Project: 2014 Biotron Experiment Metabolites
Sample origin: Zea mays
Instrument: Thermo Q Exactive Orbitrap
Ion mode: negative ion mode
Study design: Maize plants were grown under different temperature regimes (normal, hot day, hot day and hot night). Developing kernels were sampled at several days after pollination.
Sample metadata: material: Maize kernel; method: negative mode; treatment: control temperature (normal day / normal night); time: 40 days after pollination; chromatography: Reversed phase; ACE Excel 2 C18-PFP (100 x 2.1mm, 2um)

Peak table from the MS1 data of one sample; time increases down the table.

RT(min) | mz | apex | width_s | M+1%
5.18 | 204.0331 | 4.6e4 | 18 | -
5.20 | 204.0876 | 6.3e4 | 20 | -
5.21 | 96.9597 | 2.2e5 | 69 | -
5.21 | 204.9017 | 3.9e4 | 254 | -
5.24 | 78.9585 | 3.6e4 | 11 | -
5.24 | 111.0085 | 3.3e4 | 3 | -
5.25 | 199.9356 | 8.0e4 | 309 | -
5.25 | 186.9391 | 3.2e4 | 192 | -
5.25 | 302.8982 | 3.1e4 | 11 | -
5.28 | 88.9784 | 5.3e4 | 18 | -
5.28 | 112.9724 | 4.9e4 | 16 | -
5.28 | 90.9938 | 4.3e4 | 8 | -
5.29 | 334.9107 | 1.2e5 | 305 | -
5.29 | 222.9196 | 5.2e4 | 257 | -
5.29 | 382.9193 | 3.2e4 | 15 | -
5.30 | 88.9967 | 3.9e4 | 4 | -
5.30 | 111.0085 | 2.9e4 | 2 | -
5.31 | 328.8936 | 4.3e4 | 284 | -
5.36 | 111.0085 | 3.6e4 | 7 | -
5.37 | 188.9074 | 6.4e4 | 165 | -
5.39 | 223.0645 | 3.1e4 | 19 | -
5.42 | 92.0065 | 1.7e5 | 9 | -
5.43 | 89.0097 | 3.0e4 | 5 | -
5.45 | 89.0239 | 1.0e5 | 14 | -
5.45 | 199.9400 | 3.3e4 | 191 | -
5.45 | 91.0126 | 3.3e4 | 5 | -
5.45 | 250.0577 | 8.6e4 | 18 | 16
5.46 | 171.9410 | 6.8e4 | 259 | -
5.46 | 88.9968 | 4.2e4 | 5 | -
5.46 | 134.9934 | 3.4e4 | 9 | -
5.49 | 92.0065 | 1.7e5 | 14 | -
5.49 | 112.9724 | 4.2e4 | 3 | -
5.49 | 111.0085 | 4.0e4 | 3 | -
5.52 | 75.0081 | 1.0e5 | 17 | -
5.52 | 402.8981 | 4.1e4 | 229 | -
5.53 | 90.9934 | 6.7e4 | 3 | -
5.54 | 344.0398 | 9.2e4 | 39 | -
5.54 | 396.8815 | 2.8e4 | 164 | -
5.54 | 100.0036 | 1.0e5 | 4 | -
5.58 | 91.0125 | 4.4e4 | 11 | -
5.58 | 134.9935 | 3.1e4 | 10 | -
5.59 | 96.9597 | 2.1e5 | 6 | -
5.60 | 112.9723 | 3.9e4 | 4 | -
5.64 | 333.0798 | 3.2e4 | 14 | -
5.69 | 265.0929 | 9.7e4 | 22 | -
5.71 | 78.9585 | 4.0e4 | 37 | -
5.71 | 92.0065 | 1.6e5 | 1 | -
5.73 | 196.9409 | 1.2e5 | 321 | -
5.74 | 197.9398 | 1.1e5 | 317 | -
5.75 | 96.9597 | 2.0e5 | 9 | -
5.76 | 100.0036 | 1.3e5 | 13 | -
5.76 | 134.9934 | 3.6e4 | 4 | -
5.76 | 111.0085 | 3.2e4 | 5 | -
5.80 | 113.0169 | 2.9e4 | 3 | -
5.82 | 88.9783 | 3.3e4 | 3 | -
5.83 | 96.9597 | 2.0e5 | 5 | -
5.83 | 182.0458 | 6.5e4 | 14 | -
5.91 | 112.9541 | 2.9e4 | 6 | -
5.91 | 302.0655 | 4.8e4 | 8 | -
5.92 | 96.9597 | 1.8e5 | 3 | -
5.95 | 380.0814 | 5.0e4 | 8 | -
5.95 | 112.9723 | 4.7e4 | 23 | -
5.95 | 134.0471 | 5.9e4 | 18 | -
5.96 | 96.9597 | 2.1e5 | 10 | -
5.97 | 92.0065 | 1.7e5 | 12 | -
5.97 | 309.1195 | 2.9e4 | 12 | -
5.98 | 103.0033 | 3.8e4 | 51 | -
6.01 | 272.8897 | 3.1e4 | 18 | -
6.03 | 111.0086 | 3.2e4 | 4 | -
6.05 | 88.0035 | 1.1e5 | 33 | -
6.06 | 78.9585 | 3.3e4 | 11 | -
6.06 | 112.9534 | 3.2e4 | 4 | -
6.07 | 146.9610 | 1.7e5 | 10 | -
6.10 | 100.0036 | 1.7e5 | 34 | -
6.10 | 112.9724 | 5.3e4 | 8 | -
6.11 | 96.9597 | 2.0e5 | 4 | -
6.11 | 75.0081 | 1.2e5 | 31 | -
6.12 | 309.1124 | 8.9e4 | 10 | 23
6.12 | 277.0925 | 4.5e4 | 7 | -
6.12 | 191.0195 | 3.6e4 | 30 | -
6.12 | 78.9585 | 3.3e4 | 4 | -
6.15 | 112.9542 | 3.1e4 | 12 | -
6.16 | 200.9329 | 8.9e4 | 358 | -
6.16 | 304.5252 | 5.2e4 | 5 | -
6.17 | 75.0080 | 1.1e5 | 1 | -
6.19 | 173.0816 | 3.0e4 | 6 | -
6.20 | 130.0144 | 6.0e4 | 50 | -
6.21 | 96.9597 | 1.9e5 | 5 | -
6.21 | 88.0035 | 1.2e5 | 8 | -
6.21 | 409.0780 | 1.3e5 | 6 | 15
6.23 | 131.0348 | 1.4e5 | 5 | 7
6.23 | 477.0663 | 3.6e4 | 6 | -
6.25 | 92.0065 | 1.8e5 | 12 | -
6.27 | 324.0371 | 6.7e4 | 4 | 32
6.28 | 459.1714 | 1.7e5 | 5 | 20
6.28 | 527.1590 | 4.1e4 | 5 | 26
6.30 | 112.9724 | 3.5e4 | 11 | -
6.30 | 90.9929 | 3.0e4 | 14 | -
6.31 | 305.0173 | 4.9e4 | 8 | -
6.32 | 111.0086 | 3.3e4 | 17 | -
6.33 | 218.1032 | 7.9e4 | 5 | -
6.33 | 375.1037 | 2.8e4 | 4 | -
6.34 | 316.0387 | 7.5e4 | 4 | 23
6.34 | 102.9753 | 3.3e4 | 5 | -
6.34 | 90.9938 | 3.2e4 | 4 | -
6.35 | 128.9749 | 9.0e4 | 9 | -
6.35 | 309.1193 | 1.8e5 | 5 | 13
6.35 | 75.0081 | 1.1e5 | 52 | -
6.35 | 377.1067 | 3.5e4 | 6 | -
6.36 | 320.0983 | 8.8e4 | 8 | -
6.36 | 431.0784 | 8.9e4 | 5 | -
6.36 | 91.0126 | 4.6e4 | 27 | -
6.36 | 164.0714 | 3.5e4 | 5 | -
6.36 | 232.0588 | 3.4e4 | 7 | -
6.36 | 385.0978 | 2.9e4 | 4 | -
6.37 | 282.0839 | 1.1e5 | 4 | 11
6.38 | 350.0717 | 3.7e4 | 3 | -
6.39 | 92.0065 | 1.9e5 | 14 | -
6.40 | 88.0035 | 1.3e5 | 92 | -
6.41 | 459.1713 | 2.4e5 | 5 | 24
6.42 | 527.1589 | 7.0e4 | 5 | 27
6.42 | 316.5310 | 9.3e4 | 5 | 23
6.43 | 146.9610 | 1.6e5 | 18 | -
6.44 | 177.0402 | 3.0e4 | 66 | -
6.44 | 90.9937 | 3.9e4 | 8 | -
6.44 | 112.9544 | 3.4e4 | 4 | -
6.46 | 113.0169 | 3.3e4 | 10 | -
6.47 | 96.9597 | 2.0e5 | 13 | -
6.49 | 328.0449 | 6.6e4 | 3 | 27
6.49 | 453.1052 | 3.1e4 | 4 | -
6.50 | 385.1174 | 1.2e5 | 5 | -
6.50 | 113.0179 | 2.9e4 | 3 | -
6.51 | 146.9610 | 1.6e5 | 9 | -
6.51 | 100.0036 | 1.2e5 | 11 | -
6.51 | 469.0523 | 3.7e4 | 5 | -
6.52 | 373.1168 | 3.3e4 | 5 | -
6.53 | 336.0428 | 6.7e4 | 5 | -
6.53 | 485.1512 | 5.7e4 | 4 | 19
6.53 | 324.5287 | 4.1e4 | 5 | -
6.53 | 113.0167 | 3.5e4 | 1 | -
6.54 | 96.9597 | 2.1e5 | 10 | -
6.54 | 344.0397 | 3.9e4 | 5 | -
6.55 | 154.9282 | 6.5e4 | 128 | -
6.55 | 111.0085 | 4.0e4 | 3 | -
6.56 | 78.9585 | 3.7e4 | 64 | -
6.59 | 279.1081 | 2.7e5 | 4 | 13
6.59 | 347.0954 | 7.1e4 | 4 | -
6.59 | 434.1299 | 5.4e4 | 4 | -
6.59 | 90.9934 | 3.6e4 | 3 | -
6.61 | 112.9538 | 3.2e4 | 8 | -
6.62 | 401.1085 | 5.2e4 | 5 | 23
6.62 | 111.0086 | 4.4e4 | 4 | -
6.62 | 112.9722 | 4.9e4 | 4 | -
6.63 | 141.0192 | 4.7e4 | 52 | -
6.63 | 159.0298 | 2.9e4 | 48 | -
6.64 | 128.0354 | 4.9e4 | 25 | -
6.65 | 345.0821 | 3.8e4 | 4 | -
6.65 | 218.0666 | 2.9e4 | 13 | -
6.65 | 355.0862 | 1.2e5 | 4 | 12
6.65 | 241.0937 | 8.1e4 | 4 | -
6.65 | 182.0458 | 6.5e4 | 13 | -
6.65 | 174.9339 | 3.9e4 | 76 | -
6.65 | 277.0704 | 3.2e4 | 4 | -
6.66 | 264.0724 | 3.1e4 | 14 | -
6.66 | 164.9272 | 2.5e5 | 288 | -
6.66 | 200.0565 | 7.9e4 | 12 | -
6.66 | 91.0124 | 4.2e4 | 15 | -
6.67 | 182.8962 | 3.6e4 | 105 | -
6.67 | 113.0171 | 3.5e4 | 3 | -
6.68 | 230.9558 | 1.1e5 | 437 | -
6.68 | 156.0666 | 2.1e5 | 17 | -
6.68 | 89.0240 | 1.5e5 | 103 | -
6.68 | 341.0833 | 3.0e4 | 6 | -
6.69 | 161.0819 | 9.1e4 | 4 | -
6.70 | 191.9322 | 3.6e4 | 115 | -
6.71 | 279.1081 | 2.7e5 | 4 | 12
6.71 | 384.0926 | 1.2e5 | 4 | 21
6.71 | 100.0036 | 1.1e5 | 5 | -
6.71 | 224.0537 | 9.5e4 | 13 | -
6.71 | 347.0953 | 5.6e4 | 4 | -
6.71 | 452.0803 | 3.4e4 | 4 | -
6.71 | 140.0352 | 3.3e4 | 20 | -
6.71 | 292.0411 | 3.1e4 | 13 | -
6.72 | 345.0936 | 4.0e4 | 4 | -
6.73 | 372.0935 | 6.5e4 | 4 | 20
6.73 | 113.0168 | 3.5e4 | 4 | -
6.74 | 354.0776 | 6.1e4 | 4 | -
6.74 | 286.0906 | 2.0e5 | 4 | -
6.74 | 335.1346 | 4.3e4 | 5 | -
6.75 | 112.9724 | 5.7e4 | 16 | -
6.75 | 90.9935 | 3.8e4 | 4 | -
6.75 | 309.1192 | 5.5e4 | 5 | -
6.75 | 315.0714 | 3.2e4 | 4 | -
6.76 | 155.9913 | 4.0e4 | 100 | -
6.76 | 112.9536 | 3.6e4 | 10 | -
6.76 | 111.0085 | 3.3e4 | 3 | -
6.77 | 246.0977 | 6.9e4 | 11 | -
6.78 | 306.0937 | 6.0e4 | 13 | -
6.79 | 100.0036 | 1.2e5 | 14 | -
6.79 | 84.0085 | 5.5e4 | 53 | -
